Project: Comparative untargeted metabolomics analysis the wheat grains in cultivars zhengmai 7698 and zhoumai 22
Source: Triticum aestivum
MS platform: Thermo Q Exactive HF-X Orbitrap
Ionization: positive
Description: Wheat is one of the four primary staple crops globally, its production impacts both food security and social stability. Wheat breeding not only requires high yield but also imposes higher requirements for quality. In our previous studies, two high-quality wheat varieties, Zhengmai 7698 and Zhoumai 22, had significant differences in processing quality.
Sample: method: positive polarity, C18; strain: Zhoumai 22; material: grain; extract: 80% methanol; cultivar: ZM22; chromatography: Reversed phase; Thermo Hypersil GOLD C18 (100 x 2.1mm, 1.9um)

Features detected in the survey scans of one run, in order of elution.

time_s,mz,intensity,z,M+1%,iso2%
702,221.6275,4.5e6,-,-,-
702,148.9976,1.6e7,-,-,-
702,116.9760,1.2e7,-,-,-
702,149.0274,1.0e7,-,-,-
702,538.8861,6.2e6,-,-,-
702,148.9903,5.5e6,-,-,-
702,544.1989,5.4e6,-,-,-
702,412.9208,4.7e6,-,-,-
702,603.6486,4.5e6,2,55,-
703,910.6968,2.2e7,-,-,-
703,344.8756,2.0e7,-,-,-
703,455.3465,1.2e7,-,-,-
703,148.9949,6.9e6,-,-,-
703,451.3549,6.2e6,1,34,-
703,385.9071,5.4e6,-,-,-
703,250.9752,4.9e6,-,-,-
703,409.9315,4.7e6,-,-,-
703,140.9183,3.9e6,-,-,-
703,448.8341,3.8e6,-,-,-
703,538.6700,7.3e6,2,52,-
703,268.9482,4.4e6,-,-,-
704,474.1924,8.1e6,2,44,-
704,248.9395,7.3e6,-,-,-
704,232.9644,6.7e6,-,-,-
704,382.9286,4.5e6,-,-,-
704,492.8439,4.4e6,-,-,-
705,474.8336,2.8e7,1,10,-
705,250.9369,2.3e7,-,-,-
705,116.9810,2.3e7,-,-,-
705,521.1963,2.2e7,1,21,-
705,653.4536,1.4e7,1,40,-
705,152.0084,8.5e6,-,-,-
705,131.0018,8.0e6,-,-,-
705,455.8483,6.2e6,-,-,-
705,586.1748,4.9e6,2,54,-
705,649.5014,1.4e7,1,43,-
705,149.0256,1.1e7,-,-,-
705,116.9950,8.6e6,-,-,-
705,116.9784,8.5e6,-,-,-
705,116.9932,8.4e6,-,-,-
705,116.9758,8.2e6,-,-,-
705,380.8950,7.1e6,-,-,-
705,464.7445,5.5e6,-,-,-
705,411.3623,5.4e6,-,-,-
705,395.3674,4.2e6,-,-,-
705,333.2370,4.1e6,-,-,-
706,563.1726,7.0e6,2,63,-
706,456.2172,4.9e6,2,47,-
706,430.7068,4.7e6,-,-,-
706,148.9791,6.8e6,-,-,-
706,464.2035,5.3e6,2,46,-
706,116.9634,5.3e6,-,-,-
706,369.2678,4.1e6,-,-,-
707,149.0188,2.1e7,-,-,-
707,149.0471,6.0e6,-,-,-
707,439.7007,5.6e6,2,32,-
707,378.8952,4.5e6,-,-,-
708,521.6980,1.1e7,-,-,-
708,392.8740,8.6e6,-,-,-
708,280.9656,5.2e6,-,-,-
708,410.1933,4.5e6,2,39,-
708,435.2121,4.3e6,2,59,-
708,529.1826,3.7e6,2,59,-
708,149.0190,2.4e7,-,-,-
708,116.9914,1.8e7,-,-,-
708,433.3443,1.3e7,1,29,-
708,295.9459,6.5e6,-,-,-
708,449.3184,4.6e6,-,-,-
709,260.9211,1.1e7,-,-,-
709,149.0266,1.1e7,-,-,-
709,149.0000,1.1e7,-,-,-
709,490.8060,6.5e6,-,-,-
710,263.9197,7.8e6,-,-,-
710,149.0332,6.0e6,-,-,-
710,148.9894,4.7e6,-,-,-
710,117.0008,4.4e6,-,-,-
710,296.9429,5.2e6,-,-,-
710,424.9001,3.7e6,-,-,-
712,344.9478,9.2e6,-,-,-
712,270.9384,5.7e6,-,-,-
712,286.9107,4.5e6,-,-,-
712,312.9219,4.4e6,-,-,-
712,116.9627,4.4e6,-,-,-
712,214.9899,1.9e7,-,-,-
712,284.9137,1.4e7,-,-,-
712,247.0164,1.1e7,-,-,-
712,236.9153,8.8e6,-,-,-
712,148.9972,8.3e6,-,-,-
712,166.0025,6.8e6,-,-,-
712,252.8876,3.8e6,-,-,-
712,366.8737,3.7e6,-,-,-
713,268.9411,1.6e7,-,-,-
713,154.9557,1.0e7,-,-,-
713,138.9834,1.0e7,-,-,-
713,171.0098,5.3e6,-,-,-
713,295.9601,5.2e6,-,-,-
713,233.0006,4.5e6,-,-,-
714,116.9807,1.1e7,-,-,-
717,103.9785,2.1e7,-,-,-
